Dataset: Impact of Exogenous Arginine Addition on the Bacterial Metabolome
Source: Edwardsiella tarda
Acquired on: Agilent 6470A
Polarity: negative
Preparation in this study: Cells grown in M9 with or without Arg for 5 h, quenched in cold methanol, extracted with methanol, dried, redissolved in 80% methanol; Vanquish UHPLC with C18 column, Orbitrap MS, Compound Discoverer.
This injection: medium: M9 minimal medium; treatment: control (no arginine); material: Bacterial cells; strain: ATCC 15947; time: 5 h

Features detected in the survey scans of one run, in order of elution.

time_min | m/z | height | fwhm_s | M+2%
8.20 | 840.4418 | 1.2e6 | 2 | -
8.20 | 123.0583 | 9.5e5 | 4 | -
8.20 | 550.1917 | 9.2e5 | 3 | -
8.20 | 690.1791 | 6.2e5 | 2 | -
8.21 | 448.2457 | 1.5e6 | 14 | -
8.21 | 117.9349 | 6.4e5 | 76 | -
8.22 | 424.3192 | 3.0e6 | 4 | -
8.22 | 424.1654 | 1.8e6 | 2 | -
8.22 | 578.1791 | 1.4e6 | 4 | -
8.22 | 1008.4615 | 6.7e5 | 2 | -
8.23 | 427.8841 | 2.2e6 | 6 | -
8.23 | 1296.7379 | 5.3e6 | 6 | -
8.23 | 818.4593 | 2.9e6 | 4 | -
8.24 | 196.0369 | 3.9e6 | 5 | -
8.24 | 428.2538 | 1.8e6 | 5 | -
8.24 | 489.2723 | 1.5e6 | 5 | -
8.24 | 1319.7226 | 1.0e6 | 6 | -
8.25 | 134.8932 | 1.9e6 | 4 | -
8.25 | 106.5626 | 1.3e6 | 6 | -
8.25 | 106.3159 | 1.1e6 | 6 | -
8.25 | 224.8418 | 1.1e6 | 7 | -
8.25 | 536.2301 | 8.5e5 | 3 | -
8.25 | 209.1902 | 6.5e5 | 7 | -
8.25 | 425.4132 | 5.1e6 | 5 | -
8.25 | 421.8603 | 1.2e6 | 5 | -
8.25 | 140.0104 | 1.1e6 | 6 | -
8.25 | 136.8903 | 7.4e5 | 3 | -
8.25 | 131.0429 | 6.0e5 | 4 | -
8.26 | 106.3145 | 3.3e6 | 5 | -
8.26 | 522.1769 | 2.8e6 | 4 | -
8.26 | 422.6395 | 2.1e6 | 6 | -
8.26 | 152.9946 | 1.3e6 | 5 | -
8.26 | 224.8355 | 1.0e6 | 5 | -
8.26 | 273.2068 | 6.7e5 | 6 | -
8.26 | 115.9157 | 5.6e5 | 5 | -
8.26 | 212.3751 | 3.1e6 | 4 | -
8.26 | 1297.7418 | 3.0e6 | 6 | -
8.26 | 425.4197 | 2.9e6 | 4 | -
8.26 | 483.2529 | 2.1e6 | 5 | -
8.26 | 212.3817 | 1.6e6 | 4 | -
8.26 | 849.0485 | 1.5e6 | 3 | -
8.26 | 212.6261 | 1.4e6 | 4 | -
8.26 | 141.6406 | 8.0e5 | 3 | -
8.26 | 145.6517 | 7.3e5 | 3 | -
8.27 | 498.2831 | 5.5e6 | 4 | -
8.27 | 1318.7202 | 1.6e6 | 7 | -
8.28 | 426.8555 | 1.8e6 | 3 | -
8.28 | 863.5180 | 1.4e6 | 3 | -
8.28 | 106.5648 | 6.5e5 | 3 | -
8.28 | 466.2550 | 3.4e6 | 5 | -
8.28 | 1298.7454 | 1.4e6 | 2 | -
8.28 | 426.6547 | 1.3e6 | 6 | -
8.28 | 861.5031 | 8.5e5 | 4 | -
8.28 | 636.2551 | 6.7e5 | 4 | -
8.28 | 1037.5725 | 6.0e5 | 4 | -
8.29 | 873.4902 | 2.7e6 | 7 | -
8.29 | 227.2613 | 1.7e6 | 6 | -
8.29 | 227.1351 | 1.3e6 | 2 | -
8.29 | 298.9420 | 8.4e5 | 10 | -
8.29 | 424.1665 | 2.3e6 | 2 | -
8.29 | 509.2217 | 1.8e6 | 8 | -
8.29 | 608.2947 | 1.2e6 | 4 | -
8.29 | 106.0427 | 6.0e5 | 2 | -
8.29 | 328.2852 | 5.6e5 | 3 | -
8.30 | 939.4716 | 3.8e6 | 3 | -
8.30 | 494.2372 | 3.3e6 | 4 | -
8.30 | 480.2727 | 1.9e6 | 9 | -
8.30 | 1011.5549 | 1.8e6 | 5 | -
8.30 | 1007.4585 | 1.4e6 | 4 | -
8.30 | 1033.5367 | 8.0e5 | 2 | -
8.31 | 116.9196 | 4.9e6 | 165 | -
8.31 | 131.9430 | 4.8e6 | 160 | -
8.31 | 482.2041 | 3.0e6 | 4 | 40
8.31 | 113.9249 | 2.0e6 | 155 | -
8.31 | 554.2037 | 1.8e6 | 5 | -
8.31 | 578.1789 | 1.2e6 | 5 | -
8.31 | 123.0584 | 9.4e5 | 4 | -
8.31 | 182.9873 | 6.2e5 | 8 | -
8.31 | 130.9276 | 6.1e5 | 11 | -
8.31 | 146.5749 | 6.1e5 | 4 | -
8.32 | 696.1963 | 2.7e6 | 8 | -
8.32 | 654.2868 | 1.5e6 | 4 | -
8.32 | 764.1847 | 1.3e6 | 4 | -
8.32 | 622.1910 | 1.2e6 | 4 | -
8.32 | 659.4662 | 1.0e6 | 12 | -
8.32 | 311.1835 | 8.4e5 | 4 | -
8.32 | 832.1711 | 7.8e5 | 3 | -
8.32 | 472.2551 | 6.7e5 | 6 | -
8.32 | 422.2301 | 6.5e5 | 6 | -
8.32 | 512.7904 | 5.9e5 | 6 | -
8.33 | 543.3189 | 2.6e6 | 4 | -
8.33 | 416.3377 | 1.3e6 | 4 | -
8.33 | 504.2342 | 1.1e6 | 5 | -
8.33 | 505.2178 | 1.0e6 | 4 | -
8.33 | 477.2731 | 9.3e5 | 5 | -
8.33 | 514.8924 | 8.3e5 | 7 | -
8.33 | 467.2394 | 6.5e5 | 5 | -
8.33 | 112.9619 | 5.9e5 | 6 | -
8.33 | 454.2555 | 5.6e5 | 4 | -
8.34 | 588.8964 | 1.4e6 | 6 | -
8.34 | 680.3022 | 1.4e6 | 3 | -
8.34 | 544.2655 | 9.9e5 | 4 | -
8.34 | 656.8844 | 7.5e5 | 6 | -
8.34 | 539.2723 | 7.2e5 | 6 | -
8.34 | 582.8798 | 6.4e5 | 7 | -
8.35 | 461.1913 | 5.4e6 | 4 | -
8.35 | 520.9084 | 2.2e6 | 6 | -
8.35 | 378.9173 | 2.0e6 | 5 | -
8.35 | 158.9773 | 1.7e6 | 6 | -
8.35 | 198.9306 | 1.5e6 | 6 | -
8.35 | 160.9755 | 1.2e6 | 6 | -
8.35 | 446.9041 | 1.2e6 | 6 | -
8.35 | 221.9460 | 1.1e6 | 6 | -
8.35 | 529.1795 | 9.8e5 | 4 | -
8.35 | 178.9621 | 7.5e5 | 6 | -
8.35 | 526.2779 | 7.2e5 | 5 | -
8.36 | 384.9346 | 5.1e6 | 6 | -
8.36 | 242.9428 | 3.5e6 | 5 | -
8.36 | 452.9222 | 3.1e6 | 7 | -
8.36 | 310.9304 | 2.0e6 | 6 | -
8.36 | 271.2273 | 1.2e6 | 4 | -
8.36 | 226.9652 | 1.0e6 | 5 | -
8.36 | 102.9554 | 8.7e5 | 7 | -
8.36 | 540.2942 | 7.3e5 | 4 | -
8.36 | 306.9183 | 6.5e5 | 5 | -
8.36 | 238.9310 | 6.1e5 | 5 | -
8.37 | 116.9195 | 4.5e6 | 2 | -
8.37 | 117.9272 | 3.4e6 | 12 | -
8.37 | 144.9221 | 2.7e6 | 6 | -
8.37 | 484.2677 | 5.8e5 | 4 | -
8.38 | 582.3043 | 3.5e6 | 5 | -
8.38 | 129.9744 | 1.5e6 | 6 | -
8.39 | 496.2674 | 3.3e6 | 4 | -
8.39 | 481.2671 | 2.0e6 | 4 | -
8.39 | 395.2420 | 7.0e5 | 2 | -
8.39 | 552.2924 | 6.5e5 | 5 | -
8.39 | 297.2429 | 6.4e5 | 6 | -
8.39 | 595.2986 | 6.0e5 | 4 | -
8.40 | 494.2371 | 2.9e6 | 4 | -
8.40 | 586.2362 | 1.3e6 | 3 | -
8.40 | 1007.4572 | 9.8e5 | 4 | -
8.41 | 509.2216 | 1.2e6 | 3 | -
8.41 | 507.2830 | 1.0e6 | 4 | -
8.42 | 450.2804 | 2.9e6 | 3 | -
8.42 | 939.4718 | 2.7e6 | 3 | -
8.42 | 522.2830 | 2.4e6 | 4 | -
8.42 | 1318.7216 | 8.1e5 | 2 | -
8.42 | 117.9235 | 5.8e5 | 11 | -
8.43 | 1296.7385 | 2.0e6 | 4 | -
8.43 | 109.2411 | 6.4e5 | 4 | -
8.44 | 134.8932 | 2.4e6 | 7 | -
8.44 | 522.1771 | 2.2e6 | 5 | -
8.44 | 424.8198 | 1.9e6 | 3 | -
8.44 | 489.2722 | 1.3e6 | 4 | -
8.45 | 106.3146 | 3.0e6 | 5 | -
8.45 | 212.3751 | 2.4e6 | 4 | -
8.45 | 212.6263 | 1.1e6 | 3 | -
8.45 | 427.8815 | 2.0e6 | 4 | -
8.45 | 450.1837 | 1.7e6 | 3 | -
8.45 | 426.4136 | 1.1e6 | 4 | -
8.45 | 136.8903 | 8.0e5 | 7 | -
8.45 | 131.0429 | 6.1e5 | 2 | -
8.46 | 421.6614 | 1.9e6 | 4 | -
8.46 | 224.8411 | 1.6e6 | 4 | -
8.46 | 1322.7538 | 1.4e6 | 6 | -
8.46 | 106.5627 | 1.3e6 | 5 | -
8.46 | 106.3158 | 1.3e6 | 4 | -
8.46 | 565.2897 | 1.2e6 | 4 | -
8.46 | 212.3815 | 1.1e6 | 4 | -
8.46 | 879.5317 | 8.8e5 | 5 | -
8.46 | 106.5647 | 8.7e5 | 4 | -
8.46 | 482.2503 | 5.5e6 | 5 | -
8.46 | 109.2420 | 2.8e6 | 5 | -
8.46 | 218.8792 | 1.4e6 | 4 | -
8.47 | 140.0104 | 1.3e6 | 6 | -
8.47 | 218.8852 | 8.1e5 | 4 | -
8.47 | 166.0262 | 8.0e5 | 6 | -
8.47 | 109.3619 | 6.3e5 | 4 | -
8.48 | 466.2558 | 4.0e6 | 5 | -
8.48 | 219.1304 | 8.0e5 | 4 | -
8.49 | 454.1453 | 2.0e6 | 3 | -
8.49 | 448.4138 | 1.7e6 | 6 | -
8.49 | 113.0690 | 7.6e5 | 4 | -
8.50 | 479.2395 | 5.6e6 | 6 | -
8.50 | 508.2672 | 5.6e6 | 6 | -
8.50 | 880.4958 | 2.2e6 | 4 | -
8.50 | 112.8187 | 2.1e6 | 6 | -
8.50 | 113.8125 | 1.5e6 | 6 | -
8.50 | 510.2456 | 1.4e6 | 6 | -
8.50 | 224.8353 | 1.3e6 | 6 | -
8.50 | 113.0667 | 1.1e6 | 5 | -
8.50 | 452.9002 | 8.9e5 | 4 | -
8.51 | 524.2983 | 4.3e6 | 5 | -
8.51 | 113.8099 | 4.0e6 | 5 | -
8.51 | 1352.8017 | 3.9e6 | 3 | 31
8.51 | 492.2703 | 3.0e6 | 4 | -
8.51 | 100.1709 | 2.6e6 | 3 | -
8.51 | 548.1930 | 2.2e6 | 4 | -
8.51 | 480.2725 | 1.8e6 | 7 | -
8.51 | 636.2556 | 1.3e6 | 3 | -
